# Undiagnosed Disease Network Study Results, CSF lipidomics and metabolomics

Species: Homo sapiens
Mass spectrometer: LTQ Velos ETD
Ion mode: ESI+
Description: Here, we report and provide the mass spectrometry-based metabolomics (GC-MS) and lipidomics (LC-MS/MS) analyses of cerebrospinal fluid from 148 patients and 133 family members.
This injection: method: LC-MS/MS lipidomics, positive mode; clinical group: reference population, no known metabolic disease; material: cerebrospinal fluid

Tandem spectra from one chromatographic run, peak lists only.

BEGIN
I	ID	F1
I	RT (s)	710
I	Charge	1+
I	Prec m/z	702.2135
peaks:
- 149.0452; 10
- 189.8256; 3
- 207.0325; 5
- 223.0641; 34
- 225.0430; 9
- 266.9994; 17
- 281.0514; 30
- 285.0097; 22
- 299.0613; 15
- 341.0179; 44
- 355.0701; 100
- 359.0288; 26
- 371.1034; 6
- 429.0873; 12
- 429.8195; 3
- 444.7943; 3
- 531.2136; 3
- 577.4197; 3
END

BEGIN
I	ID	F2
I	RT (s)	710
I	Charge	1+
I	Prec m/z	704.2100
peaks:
- 223.1469; 14
- 297.1245; 10
- 355.1407; 10
- 356.2327; 7
- 357.1265; 13
- 371.1065; 19
- 372.1913; 12
- 373.2144; 26
- 429.0643; 16
- 430.1529; 15
- 431.1881; 22
- 445.1298; 23
- 446.2233; 24
- 447.1370; 61
- 521.2765; 11
- 653.1414; 9
- 668.1643; 14
- 669.1470; 100
END

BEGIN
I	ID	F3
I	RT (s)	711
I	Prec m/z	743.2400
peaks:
- 336.3736; 22
- 407.0585; 21
- 460.1863; 18
- 513.4287; 25
- 538.2198; 21
- 625.1247; 17
- 645.1276; 18
- 655.3529; 18
- 665.4092; 30
- 667.7435; 18
- 675.3853; 19
- 683.5973; 61
- 699.3425; 32
- 706.8569; 46
- 713.4470; 20
- 725.2407; 100
- 725.9844; 20
- 732.5383; 25
END

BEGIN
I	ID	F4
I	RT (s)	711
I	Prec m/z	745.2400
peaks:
- 375.1286; 53
- 522.5872; 30
- 523.5003; 42
- 558.6408; 29
- 615.4551; 29
- 633.9607; 29
- 645.2577; 51
- 660.2618; 66
- 667.4984; 83
- 668.6143; 44
- 669.4827; 41
- 671.1819; 52
- 685.4249; 56
- 686.5859; 40
- 689.3741; 100
- 709.1561; 43
- 710.3815; 57
- 726.8908; 60
END

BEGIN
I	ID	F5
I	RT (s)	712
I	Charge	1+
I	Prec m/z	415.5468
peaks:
- 114.9956; 100
END

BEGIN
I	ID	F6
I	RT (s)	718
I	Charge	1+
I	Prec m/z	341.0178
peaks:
- 95.1333; 10
- 123.0465; 22
- 193.1901; 7
- 209.0739; 14
- 223.2241; 8
- 249.1877; 10
- 253.2251; 10
- 267.2177; 21
- 279.1414; 9
- 281.1064; 16
- 285.2950; 23
- 295.2409; 7
- 297.0958; 9
- 322.1862; 9
- 323.1567; 63
- 324.2411; 11
- 325.1010; 100
- 325.9544; 65
END

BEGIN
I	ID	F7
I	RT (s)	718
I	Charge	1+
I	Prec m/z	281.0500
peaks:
- 137.1320; 4
- 139.1748; 7
- 179.1324; 8
- 193.1435; 7
- 206.2475; 5
- 207.0990; 28
- 209.2199; 6
- 221.1346; 21
- 223.1255; 10
- 225.1439; 7
- 237.1728; 7
- 245.2168; 28
- 249.2227; 8
- 253.2419; 5
- 262.1029; 5
- 263.2355; 100
- 264.3012; 12
- 272.2182; 4
END

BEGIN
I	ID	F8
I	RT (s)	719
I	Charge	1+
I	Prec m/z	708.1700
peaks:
- 449.2165; 71
- 673.2451; 100
- 690.7885; 79
END

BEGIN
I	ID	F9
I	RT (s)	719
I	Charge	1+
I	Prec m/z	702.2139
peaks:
- 109.1028; 4
- 149.0449; 6
- 223.0636; 23
- 266.9998; 15
- 281.0508; 20
- 285.0071; 17
- 299.0619; 16
- 341.0185; 32
- 355.0702; 100
- 359.0281; 20
- 371.1008; 7
- 429.0907; 8
END

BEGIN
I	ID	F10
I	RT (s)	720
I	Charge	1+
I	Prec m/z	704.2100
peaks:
- 223.0929; 14
- 225.0710; 13
- 297.1446; 12
- 299.1923; 9
- 314.8898; 9
- 355.1494; 17
- 371.1405; 15
- 372.1711; 11
- 373.1897; 28
- 429.1682; 15
- 430.3053; 13
- 431.1828; 23
- 445.1712; 37
- 446.1787; 35
- 447.1562; 74
- 668.6021; 27
- 669.2632; 100
- 686.8577; 10
END

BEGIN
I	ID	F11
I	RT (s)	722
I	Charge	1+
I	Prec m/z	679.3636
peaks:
- 271.2728; 14
- 272.3367; 31
- 349.6930; 21
- 441.6875; 26
- 475.4145; 26
- 495.9959; 36
- 507.4352; 16
- 559.7554; 34
- 591.4470; 18
- 594.3460; 22
- 597.4524; 25
- 620.9983; 100
- 622.3270; 29
- 643.3943; 30
- 647.7489; 53
- 661.0104; 18
- 661.7475; 29
- 662.4384; 63
END

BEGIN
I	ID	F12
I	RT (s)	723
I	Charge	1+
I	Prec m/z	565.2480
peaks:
- 215.1523; 4
- 241.1576; 5
- 271.1936; 11
- 279.0725; 6
- 335.1542; 20
- 453.0894; 7
- 509.1683; 100
- 565.2505; 4
END

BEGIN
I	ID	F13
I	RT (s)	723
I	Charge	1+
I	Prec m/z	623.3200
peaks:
- 147.1170; 2
- 148.1203; 1
- 189.1633; 1
- 190.1671; 1
- 239.0465; 1
- 244.9978; 2
- 295.1097; 1
- 296.1125; 1
- 321.0289; 1
- 322.0338; 1
- 377.0915; 1
- 378.0954; 2
- 379.0964; 1
- 433.1543; 9
- 434.1579; 18
- 435.1600; 12
- 567.2563; 1
- 623.3168; 100
END

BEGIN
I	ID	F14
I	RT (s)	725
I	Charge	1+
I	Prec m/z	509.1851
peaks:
- 223.0604; 13
- 279.1013; 9
- 397.0797; 4
- 453.1198; 100
- 460.1706; 11
END

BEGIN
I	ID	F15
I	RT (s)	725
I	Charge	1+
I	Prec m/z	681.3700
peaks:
- 324.2911; 3
- 403.3259; 3
- 500.5131; 4
- 501.5023; 4
- 546.8448; 5
- 549.5669; 5
- 552.8521; 4
- 577.3223; 3
- 591.5194; 3
- 596.1539; 3
- 621.3399; 24
- 622.3013; 100
- 623.4113; 5
- 625.5062; 3
- 639.4474; 6
- 645.2838; 5
- 663.3455; 16
- 673.0800; 7
END

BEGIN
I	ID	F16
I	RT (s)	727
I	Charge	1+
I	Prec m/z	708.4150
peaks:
- 370.1140; 4
- 417.3572; 4
- 452.3253; 5
- 520.3925; 6
- 553.3143; 5
- 580.8836; 9
- 605.3282; 4
- 621.5016; 39
- 622.4308; 17
- 623.2475; 6
- 645.4749; 6
- 648.2588; 5
- 649.4877; 7
- 673.6172; 5
- 691.0093; 12
- 691.6461; 19
- 700.0215; 10
- 708.4144; 100
END

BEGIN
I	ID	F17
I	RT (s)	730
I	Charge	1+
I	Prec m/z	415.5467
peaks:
- 115.0526; 100
END

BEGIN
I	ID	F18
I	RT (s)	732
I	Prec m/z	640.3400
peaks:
- 341.2940; 4
- 522.3854; 2
- 555.2276; 4
- 577.0141; 2
- 579.6164; 3
- 580.2636; 3
- 581.0685; 3
- 582.1794; 5
- 583.0648; 2
- 584.3157; 2
- 604.2307; 2
- 605.3942; 3
- 621.4539; 4
- 622.4036; 10
- 623.4632; 100
END

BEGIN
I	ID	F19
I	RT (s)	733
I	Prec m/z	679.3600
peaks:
- 236.9845; 12
- 245.2846; 22
- 265.0318; 30
- 403.2632; 13
- 406.9968; 16
- 447.0800; 9
- 478.3478; 13
- 533.3250; 23
- 536.3546; 9
- 539.6251; 12
- 575.0925; 33
- 607.4656; 10
- 618.6390; 16
- 619.5298; 37
- 621.6484; 22
- 633.6797; 15
- 643.3187; 16
- 662.4658; 100
END

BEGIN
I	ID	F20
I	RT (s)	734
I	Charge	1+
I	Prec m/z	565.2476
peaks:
- 159.0518; 2
- 215.2030; 4
- 241.1344; 3
- 271.1498; 11
- 279.1091; 5
- 335.1165; 20
- 453.0853; 8
- 509.1529; 100
- 547.4084; 5
END

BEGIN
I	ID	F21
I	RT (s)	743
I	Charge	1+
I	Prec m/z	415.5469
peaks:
- 115.0290; 100
- 357.1311; 3
- 397.1924; 4
END

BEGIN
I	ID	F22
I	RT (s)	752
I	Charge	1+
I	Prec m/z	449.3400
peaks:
- 141.1714; 17
- 142.1459; 21
- 149.1141; 12
- 169.0930; 17
- 289.2299; 17
- 290.2219; 13
- 291.2024; 25
- 308.2060; 12
- 387.0245; 17
- 389.2641; 38
- 391.1561; 26
- 404.8695; 20
- 413.1504; 27
- 417.3391; 13
- 421.5075; 16
- 431.2609; 100
- 432.2510; 22
- 433.0234; 13
END

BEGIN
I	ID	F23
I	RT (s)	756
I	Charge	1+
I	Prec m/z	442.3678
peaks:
- 107.9150; 7
- 122.0599; 13
- 164.9203; 8
- 232.1456; 7
- 288.1337; 8
- 303.3423; 7
- 357.0183; 9
- 357.1472; 100
- 395.2688; 6
- 424.3651; 22
- 432.2913; 8
- 442.3733; 71
END

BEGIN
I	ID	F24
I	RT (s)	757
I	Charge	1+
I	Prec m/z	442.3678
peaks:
- 315.2270; 7
- 330.2318; 9
- 354.2927; 10
- 357.1743; 73
- 358.2355; 9
- 368.9974; 24
- 379.0718; 10
- 380.1163; 8
- 382.1909; 24
- 383.0604; 24
- 384.1483; 11
- 385.1002; 20
- 398.0116; 8
- 400.7485; 19
- 406.2190; 21
- 407.1987; 14
- 424.3873; 100
- 425.2306; 58
END

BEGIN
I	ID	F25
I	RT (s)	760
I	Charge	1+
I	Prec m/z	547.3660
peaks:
- 237.2730; 19
- 335.2307; 8
- 343.3747; 9
- 417.2229; 12
- 427.3087; 9
- 448.7492; 7
- 459.0378; 13
- 463.0847; 9
- 475.2722; 9
- 487.1073; 42
- 489.2961; 30
- 503.0891; 19
- 511.1518; 17
- 515.4177; 8
- 528.5512; 8
- 529.4125; 88
- 530.3658; 100
- 538.7136; 7
END

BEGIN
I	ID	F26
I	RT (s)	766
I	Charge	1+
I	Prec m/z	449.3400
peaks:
- 142.1029; 17
- 169.0207; 15
- 290.2161; 14
- 291.1710; 31
- 309.3474; 8
- 365.1190; 8
- 385.3817; 8
- 386.1504; 8
- 389.1449; 32
- 391.2017; 27
- 392.1815; 9
- 393.1717; 10
- 403.3061; 10
- 405.0415; 10
- 407.1155; 15
- 413.2098; 20
- 431.1664; 100
- 432.1967; 25
END

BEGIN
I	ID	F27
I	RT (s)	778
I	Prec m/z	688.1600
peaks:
- 133.0855; 20
- 149.0451; 28
- 177.1108; 12
- 221.0844; 15
- 223.0632; 50
- 281.0513; 36
- 299.0622; 16
- 341.0186; 17
- 355.0699; 38
- 400.9840; 100
- 415.0363; 97
- 418.9953; 33
- 460.9495; 28
- 475.0017; 37
- 489.0545; 62
- 524.0416; 12
- 549.0249; 15
- 632.2255; 12
END

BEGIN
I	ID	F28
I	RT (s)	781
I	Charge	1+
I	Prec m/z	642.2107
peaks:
- 133.8613; 4
- 147.0642; 4
- 149.0446; 5
- 223.0636; 20
- 237.0800; 60
- 266.9981; 16
- 281.0518; 28
- 285.0098; 20
- 299.0630; 16
- 319.1667; 4
- 341.0169; 18
- 355.0703; 100
- 359.0274; 10
- 371.1036; 7
- 423.1979; 4
- 429.0909; 10
- 543.4739; 4
- 596.5012; 4
END

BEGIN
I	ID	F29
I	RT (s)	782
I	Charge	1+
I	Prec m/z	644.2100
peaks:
- 223.0167; 8
- 224.1495; 2
- 225.0625; 4
- 355.1083; 8
- 356.0708; 4
- 357.1249; 9
- 371.1476; 14
- 372.1249; 10
- 373.0746; 21
- 445.2127; 3
- 446.2042; 5
- 447.1208; 13
- 579.1207; 4
- 593.5798; 3
- 595.0427; 100
- 609.2170; 11
END

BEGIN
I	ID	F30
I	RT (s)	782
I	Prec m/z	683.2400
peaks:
- 367.1718; 26
- 439.2548; 44
- 465.3591; 25
- 467.3634; 32
- 482.1787; 23
- 489.5556; 26
- 594.8883; 100
- 598.0673; 58
- 622.7100; 47
- 623.3683; 52
- 625.2081; 61
- 627.2310; 85
- 639.3502; 42
- 658.0532; 24
- 661.5043; 24
- 665.3520; 98
- 666.3303; 65
- 674.9635; 28
END

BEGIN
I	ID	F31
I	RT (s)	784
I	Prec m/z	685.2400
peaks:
- 238.9811; 19
- 324.9592; 22
- 429.1087; 24
- 430.1883; 26
- 467.4896; 31
- 552.6411; 19
- 597.3472; 46
- 600.0723; 28
- 602.8959; 25
- 611.5455; 24
- 625.0046; 26
- 627.2278; 24
- 641.1262; 22
- 648.7725; 28
- 656.9657; 26
- 667.0246; 46
- 667.6408; 100
- 668.5777; 97
END

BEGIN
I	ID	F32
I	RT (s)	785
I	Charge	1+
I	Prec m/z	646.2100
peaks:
- 223.1472; 5
- 225.1332; 5
- 356.0177; 4
- 357.2006; 9
- 358.0999; 4
- 359.2575; 7
- 372.1612; 6
- 373.1366; 20
- 374.1227; 10
- 375.1163; 14
- 447.1195; 10
- 448.1933; 8
- 449.2191; 13
- 595.5103; 6
- 597.0873; 100
- 611.3046; 23
- 628.8420; 5
- 629.6466; 10
END

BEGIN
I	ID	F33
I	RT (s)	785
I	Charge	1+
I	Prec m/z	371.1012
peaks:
- 149.0446; 7
- 266.9992; 66
- 268.9788; 3
- 281.0512; 11
- 285.0099; 100
- 299.0616; 6
- 339.0388; 4
- 355.0701; 84
END

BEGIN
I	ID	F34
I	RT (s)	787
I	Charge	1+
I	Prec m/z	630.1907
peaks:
- 207.0327; 5
- 223.0639; 46
- 225.0430; 14
- 266.9995; 12
- 281.0513; 30
- 285.0100; 19
- 297.0814; 3
- 299.0612; 16
- 341.0179; 7
- 355.0699; 100
- 359.0290; 3
- 371.1007; 5
- 429.0931; 2
END

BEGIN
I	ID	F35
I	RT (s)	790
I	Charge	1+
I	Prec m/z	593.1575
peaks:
- 355.0703; 100
- 371.1730; 14
- 459.1759; 9
- 505.3524; 13
- 507.4857; 9
- 508.2905; 6
- 531.5161; 6
- 532.2658; 6
- 533.2000; 31
- 534.5640; 12
- 535.2809; 30
- 548.8777; 6
- 557.3423; 15
- 558.3422; 7
- 574.6197; 20
- 575.4982; 70
- 576.9772; 22
- 585.2001; 86
END

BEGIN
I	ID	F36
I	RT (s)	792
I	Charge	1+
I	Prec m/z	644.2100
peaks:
- 223.1382; 7
- 225.1602; 4
- 356.1347; 9
- 357.1364; 15
- 371.1197; 17
- 372.1301; 14
- 373.1540; 27
- 431.1225; 4
- 445.1531; 9
- 447.2227; 11
- 459.2813; 7
- 579.3126; 7
- 593.5421; 6
- 594.3401; 6
- 595.1675; 100
- 609.2160; 18
- 626.7314; 6
- 627.4749; 16
END

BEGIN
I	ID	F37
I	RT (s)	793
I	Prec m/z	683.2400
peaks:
- 365.1011; 42
- 381.2146; 24
- 553.3916; 31
- 593.7529; 22
- 595.1397; 60
- 597.9448; 52
- 609.2731; 23
- 611.1895; 24
- 615.3423; 24
- 623.2277; 72
- 624.0768; 23
- 625.2703; 100
- 627.4243; 31
- 639.7526; 28
- 646.8433; 22
- 664.5986; 38
- 665.6373; 92
- 674.5109; 33
END

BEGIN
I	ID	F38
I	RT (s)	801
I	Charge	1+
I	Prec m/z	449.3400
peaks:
- 109.1009; 99
- 123.0812; 89
- 123.1169; 89
- 150.0269; 69
- 163.1481; 100
- 178.9655; 68
- 190.8993; 60
- 225.0562; 60
- 254.1201; 73
- 287.3385; 64
- 330.7086; 67
END

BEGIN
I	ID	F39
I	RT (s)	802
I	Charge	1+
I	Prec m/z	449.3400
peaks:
- 141.1792; 19
- 142.1065; 19
- 149.1519; 9
- 263.0882; 12
- 291.1687; 22
- 308.3792; 11
- 309.2120; 14
- 349.1068; 10
- 361.3059; 20
- 364.2006; 9
- 365.2010; 9
- 389.3238; 46
- 390.4756; 83
- 391.2013; 28
- 404.7071; 10
- 413.4709; 10
- 431.3000; 100
- 432.3379; 28
END

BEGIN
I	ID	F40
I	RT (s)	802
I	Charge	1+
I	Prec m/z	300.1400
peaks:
- 153.0633; 3
- 169.0949; 3
- 174.1090; 3
- 201.1252; 3
- 240.2252; 5
- 243.0918; 4
- 245.1871; 3
- 254.3029; 12
- 255.2038; 5
- 256.1648; 4
- 259.0746; 6
- 264.0804; 9
- 265.0929; 7
- 268.2779; 8
- 270.0402; 4
- 272.2841; 5
- 282.2273; 60
- 283.2898; 100
END

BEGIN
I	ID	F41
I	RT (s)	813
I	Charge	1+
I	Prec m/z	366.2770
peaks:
- 88.9975; 5
- 121.0023; 100
- 211.1620; 30
- 229.1874; 17
- 348.3756; 3
END

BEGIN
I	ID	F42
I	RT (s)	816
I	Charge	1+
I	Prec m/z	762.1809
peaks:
- 147.0659; 17
- 149.0451; 49
- 167.0564; 4
- 221.0846; 31
- 225.0433; 7
- 239.0956; 9
- 266.9994; 3
- 281.0518; 10
- 299.0621; 5
- 341.0185; 3
- 344.9766; 3
- 355.0677; 4
- 359.0305; 3
- 400.9852; 23
- 415.0387; 5
- 418.9952; 6
- 460.9516; 27
- 534.9706; 100
END

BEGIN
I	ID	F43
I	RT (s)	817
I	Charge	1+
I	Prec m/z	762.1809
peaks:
- 711.0665; 27
- 725.3265; 2
- 726.5508; 17
- 727.1716; 100
END

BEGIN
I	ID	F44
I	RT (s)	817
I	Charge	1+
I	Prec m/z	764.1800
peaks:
- 91.0415; 33
- 107.1427; 28
- 149.0447; 59
- 198.1784; 24
- 221.0861; 38
- 272.1753; 26
- 353.1700; 27
- 362.2333; 32
- 417.3014; 29
- 431.4509; 39
- 536.9677; 100
- 547.2734; 28
- 557.4568; 37
- 591.3618; 26
- 624.6746; 31
- 669.3412; 31
END

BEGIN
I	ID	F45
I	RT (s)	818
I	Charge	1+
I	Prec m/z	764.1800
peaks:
- 713.0638; 20
- 727.2457; 3
- 729.0246; 100
- 730.1389; 2
- 746.0858; 2
- 747.2433; 2
END

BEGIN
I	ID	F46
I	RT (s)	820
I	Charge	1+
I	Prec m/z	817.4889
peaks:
- 264.9875; 3
- 282.9617; 100
- 535.4738; 31
- 547.2392; 3
- 557.4921; 29
- 575.4756; 6
- 799.5291; 2
END

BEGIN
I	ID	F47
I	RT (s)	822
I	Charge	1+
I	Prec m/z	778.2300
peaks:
- 281.0312; 7
- 283.0576; 4
- 355.1180; 7
- 356.0587; 5
- 357.1118; 6
- 371.0767; 9
- 372.1451; 6
- 373.0708; 10
- 429.1520; 5
- 431.0621; 10
- 445.2192; 10
- 447.1103; 11
- 503.1150; 8
- 504.1570; 7
- 505.1151; 19
- 521.2514; 7
- 741.5461; 6
- 743.0928; 100
END

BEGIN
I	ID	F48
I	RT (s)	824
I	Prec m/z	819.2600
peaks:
- 283.0678; 100
- 284.0419; 28
- 285.0334; 9
- 375.0581; 11
- 447.0485; 4
- 481.8747; 6
- 536.4282; 28
- 547.3846; 5
- 557.3268; 7
- 558.5554; 26
- 559.5515; 19
- 576.6527; 4
- 597.1295; 4
- 665.2866; 4
- 759.5410; 5
- 760.1582; 5
- 761.4035; 5
- 801.2709; 6
END

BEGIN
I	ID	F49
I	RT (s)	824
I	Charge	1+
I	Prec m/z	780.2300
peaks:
- 283.1151; 4
- 357.1134; 4
- 358.3120; 3
- 372.2248; 4
- 373.0760; 12
- 374.0584; 4
- 375.1519; 5
- 431.1693; 9
- 432.0607; 4
- 433.1136; 4
- 447.1735; 9
- 449.1557; 5
- 504.1383; 5
- 505.0933; 16
- 506.0716; 7
- 507.0684; 12
- 521.1659; 3
- 745.0812; 100
END

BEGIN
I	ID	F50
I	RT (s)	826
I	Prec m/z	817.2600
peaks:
- 203.0624; 5
- 265.0757; 3
- 283.0013; 100
- 283.7124; 2
- 341.1695; 2
- 535.6176; 33
- 547.2739; 3
- 557.5005; 33
- 575.6918; 8
- 595.3470; 3
- 605.2548; 2
- 655.4730; 2
- 659.2820; 3
- 735.5115; 5
- 758.6986; 2
- 781.2534; 3
- 799.6871; 5
END

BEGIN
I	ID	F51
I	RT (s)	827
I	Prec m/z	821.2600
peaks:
- 284.0668; 33
- 375.0558; 32
- 484.2488; 42
- 491.1901; 34
- 503.1016; 63
- 523.0777; 31
- 537.5214; 41
- 593.3062; 31
- 595.3712; 33
- 599.1638; 38
- 619.4361; 36
- 679.6509; 39
- 736.1812; 91
- 761.7574; 42
- 777.4032; 39
- 780.8196; 50
- 802.9537; 84
- 803.8199; 100
END

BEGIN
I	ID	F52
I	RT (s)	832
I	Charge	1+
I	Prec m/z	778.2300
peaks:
- 281.0623; 10
- 283.1629; 5
- 355.1434; 10
- 356.1254; 7
- 357.1041; 10
- 371.1304; 14
- 372.1606; 7
- 429.1089; 5
- 430.1766; 6
- 431.1022; 7
- 445.1593; 6
- 447.1382; 11
- 503.1516; 10
- 504.0684; 10
- 505.0490; 28
- 521.0369; 5
- 741.8976; 20
- 743.1354; 100
END

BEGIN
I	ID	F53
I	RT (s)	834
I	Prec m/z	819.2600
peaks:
- 283.1152; 77
- 314.2227; 33
- 443.4014; 46
- 486.2744; 41
- 501.1357; 29
- 537.5723; 100
- 541.1330; 37
- 556.7150; 46
- 557.3812; 45
- 567.3785; 31
- 635.4564; 52
- 650.3743; 64
- 761.5544; 61
- 763.5305; 36
- 775.8899; 31
- 777.4464; 41
- 800.7770; 78
- 801.7250; 66
END

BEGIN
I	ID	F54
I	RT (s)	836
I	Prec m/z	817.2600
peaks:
- 265.1587; 4
- 282.9897; 100
- 535.5598; 29
- 547.3191; 6
- 557.5590; 50
- 575.5066; 5
- 643.7985; 3
- 672.4337; 3
- 688.1884; 3
- 732.1035; 3
- 757.2602; 12
- 759.1359; 7
- 773.4772; 5
- 779.3007; 8
- 781.0710; 6
- 798.5398; 9
- 799.5536; 22
- 800.5566; 5
END

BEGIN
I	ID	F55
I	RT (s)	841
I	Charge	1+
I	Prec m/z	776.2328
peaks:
- 184.0476; 23
- 281.1690; 11
- 355.1648; 17
- 371.1535; 31
- 429.1054; 18
- 445.0798; 29
- 503.0895; 31
- 519.1699; 14
- 586.7829; 8
- 591.3153; 7
- 690.9882; 18
- 691.7418; 10
- 716.4095; 13
- 718.1284; 10
- 739.7288; 12
- 741.0007; 100
- 758.5386; 58
- 759.5397; 29
END

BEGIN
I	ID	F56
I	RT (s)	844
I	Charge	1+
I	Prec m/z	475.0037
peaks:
- 311.3121; 11
- 331.1587; 11
- 359.1353; 13
- 371.1340; 11
- 375.9321; 12
- 387.2476; 16
- 399.1969; 11
- 415.1353; 29
- 416.0720; 11
- 417.0423; 16
- 419.3511; 31
- 430.7486; 13
- 439.2305; 31
- 457.3825; 77
- 458.8905; 100
- 459.9813; 33
- 466.5246; 13
- 469.5500; 18
END

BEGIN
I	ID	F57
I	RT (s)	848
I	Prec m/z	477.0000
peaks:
- 123.1214; 9
- 359.2685; 5
- 361.3939; 6
- 364.3425; 5
- 391.4095; 7
- 403.1824; 7
- 413.4736; 5
- 417.1302; 19
- 419.4602; 5
- 431.4264; 5
- 441.3114; 9
- 442.3626; 5
- 443.8841; 5
- 458.6918; 28
- 459.3591; 100
- 460.3068; 42
- 461.0786; 13
- 470.8891; 6
END

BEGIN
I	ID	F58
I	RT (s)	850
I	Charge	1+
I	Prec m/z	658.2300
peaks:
- 223.0950; 3
- 225.1188; 2
- 355.1378; 9
- 356.0126; 7
- 357.0525; 14
- 371.0970; 8
- 372.1367; 3
- 373.0570; 15
- 445.1125; 4
- 446.2529; 2
- 447.1783; 11
- 459.2346; 3
- 579.1287; 5
- 593.0098; 4
- 594.0869; 12
- 595.1354; 100
- 623.1273; 3
- 641.5104; 7
END

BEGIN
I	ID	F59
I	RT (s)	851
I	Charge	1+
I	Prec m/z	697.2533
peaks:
- 309.3274; 8
- 410.4989; 10
- 529.4681; 9
- 575.2477; 10
- 609.2903; 17
- 611.8491; 27
- 612.7129; 24
- 623.4364; 9
- 634.1271; 14
- 635.2308; 13
- 637.3540; 60
- 638.2622; 18
- 639.1180; 10
- 652.2675; 21
- 653.3300; 18
- 661.2020; 10
- 679.2137; 100
- 680.2475; 19
END

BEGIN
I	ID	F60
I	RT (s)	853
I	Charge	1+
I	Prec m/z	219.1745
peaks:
- 159.0735; 6
- 161.2038; 3
- 176.2128; 2
- 177.2166; 3
- 178.1247; 5
- 201.1684; 13
- 203.1682; 100
END

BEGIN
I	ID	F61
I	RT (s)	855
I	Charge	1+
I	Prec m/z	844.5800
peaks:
- 220.1904; 26
- 398.2897; 30
- 408.2732; 100
- 422.0966; 29
- 520.0535; 23
- 543.0884; 22
- 626.2751; 93
- 644.4226; 50
- 699.8115; 41
- 714.6774; 23
- 742.0595; 28
- 757.5999; 34
- 759.5863; 28
- 785.5693; 51
- 786.7193; 82
- 788.5289; 68
- 809.1673; 40
- 826.6261; 89
END

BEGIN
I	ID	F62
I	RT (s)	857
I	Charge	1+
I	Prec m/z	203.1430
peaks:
- 82.9041; 3
- 93.1084; 11
- 121.1069; 14
- 133.1709; 19
- 143.1250; 44
- 144.1201; 3
- 145.1852; 19
- 147.1292; 8
- 157.1837; 10
- 161.2032; 100
- 162.0481; 10
- 175.1897; 69
- 185.1570; 85
- 187.1356; 33
- 192.8993; 48
END

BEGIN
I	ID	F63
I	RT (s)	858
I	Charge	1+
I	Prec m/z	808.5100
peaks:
- 152.0070; 9
- 153.0109; 1
- 219.1746; 5
- 220.1781; 3
- 241.1567; 5
- 242.1602; 3
- 370.1744; 17
- 371.1776; 16
- 372.1800; 5
- 588.3423; 4
- 589.3448; 12
- 590.3477; 9
- 808.5151; 100
END

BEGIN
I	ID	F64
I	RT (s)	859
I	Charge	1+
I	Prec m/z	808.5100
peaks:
- 241.1201; 7
- 242.1816; 5
- 370.1645; 43
- 371.1365; 40
- 372.1398; 13
- 588.3640; 35
- 589.3248; 100
- 590.2950; 73
END

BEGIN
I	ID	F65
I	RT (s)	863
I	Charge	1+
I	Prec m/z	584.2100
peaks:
- 237.0797; 100
- 238.0801; 33
- 239.0762; 57
- 311.0986; 5
- 312.0993; 3
- 313.0960; 7
END

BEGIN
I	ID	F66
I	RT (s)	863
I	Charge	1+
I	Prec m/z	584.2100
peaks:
- 237.0643; 18
- 238.0909; 6
- 239.0685; 12
- 373.1561; 5
- 534.3386; 10
- 535.1568; 100
END

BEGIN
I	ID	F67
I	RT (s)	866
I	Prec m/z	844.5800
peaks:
- 408.3010; 100
- 659.5395; 12
- 688.5676; 12
- 700.7422; 15
- 759.3599; 11
- 760.0873; 13
- 779.5739; 10
- 781.9897; 10
- 784.4649; 12
- 785.8598; 11
- 786.6464; 21
- 800.1191; 9
- 808.7571; 17
- 809.9117; 15
- 813.4783; 13
- 826.3890; 37
- 827.3225; 16
- 832.3859; 19
END

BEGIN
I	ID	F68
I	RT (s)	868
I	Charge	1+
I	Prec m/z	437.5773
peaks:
- 101.0124; 100
- 104.0850; 9
- 138.1401; 20
- 154.2024; 24
- 291.0537; 5
- 301.3098; 11
- 349.2281; 8
- 352.9976; 6
- 377.1530; 19
- 379.0529; 13
- 390.4706; 5
- 391.3041; 6
- 392.2747; 8
- 393.3450; 9
- 401.4576; 15
- 403.1762; 14
- 419.2647; 54
- 420.5042; 64
END

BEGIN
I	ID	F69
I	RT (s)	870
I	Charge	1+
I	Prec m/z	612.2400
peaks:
- 294.0711; 10
- 341.3074; 9
- 355.0893; 25
- 356.0927; 13
- 357.1268; 24
- 371.2533; 9
- 433.2600; 11
- 520.9697; 59
- 527.0363; 14
- 552.1922; 36
- 553.1985; 9
- 554.2425; 22
- 563.0802; 50
- 568.1082; 10
- 579.0997; 24
- 593.5419; 18
- 594.4709; 52
- 595.2582; 100
END

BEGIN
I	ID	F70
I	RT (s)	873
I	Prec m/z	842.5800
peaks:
- 624.5148; 30
- 690.8972; 20
- 733.5804; 23
- 739.0571; 18
- 757.2832; 97
- 758.3453; 34
- 768.6725; 26
- 780.2347; 24
- 781.9214; 25
- 782.6785; 37
- 783.6443; 28
- 784.6558; 57
- 785.5961; 17
- 798.1043; 37
- 810.7015; 20
- 824.5017; 100
- 825.4808; 77
- 837.2551; 28
END

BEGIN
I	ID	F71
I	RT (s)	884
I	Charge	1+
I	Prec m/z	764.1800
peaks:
- 657.0536; 9
- 679.4050; 3
- 713.1046; 3
- 728.6031; 4
- 729.2268; 13
- 731.2079; 3
- 745.4951; 8
- 746.4811; 23
- 747.1262; 100
END

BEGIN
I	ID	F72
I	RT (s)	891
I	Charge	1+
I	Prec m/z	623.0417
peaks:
- 313.3208; 14
- 341.0479; 9
- 369.1419; 10
- 400.9323; 11
- 490.3733; 13
- 493.1263; 11
- 535.0117; 100
- 537.6041; 13
- 549.2902; 8
- 560.3259; 7
- 561.3137; 9
- 563.3077; 44
- 565.3701; 26
- 567.5562; 9
- 579.1132; 17
- 604.6477; 24
- 605.4453; 38
- 606.4830; 8
END

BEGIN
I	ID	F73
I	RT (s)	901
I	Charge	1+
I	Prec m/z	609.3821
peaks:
- 283.0830; 12
- 363.2620; 22
- 419.2866; 68
- 475.2555; 100
- 479.2778; 14
- 524.1612; 25
- 535.1188; 12
- 547.5021; 28
- 548.6821; 32
- 549.4445; 36
- 550.7716; 21
- 551.4668; 48
- 553.3386; 30
- 564.3082; 13
- 573.2955; 20
- 590.3146; 19
- 591.4294; 89
- 592.5560; 24
END

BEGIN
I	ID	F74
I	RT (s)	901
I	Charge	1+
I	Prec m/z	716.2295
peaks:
- 147.0663; 3
- 149.0452; 10
- 163.0608; 3
- 207.0329; 3
- 221.0849; 6
- 223.0641; 14
- 225.0432; 7
- 237.0799; 65
- 266.9996; 14
- 281.0516; 28
- 285.0102; 24
- 299.0620; 16
- 311.0986; 3
- 341.0184; 50
- 355.0704; 100
- 359.0291; 30
- 371.1019; 6
- 429.0897; 16
END
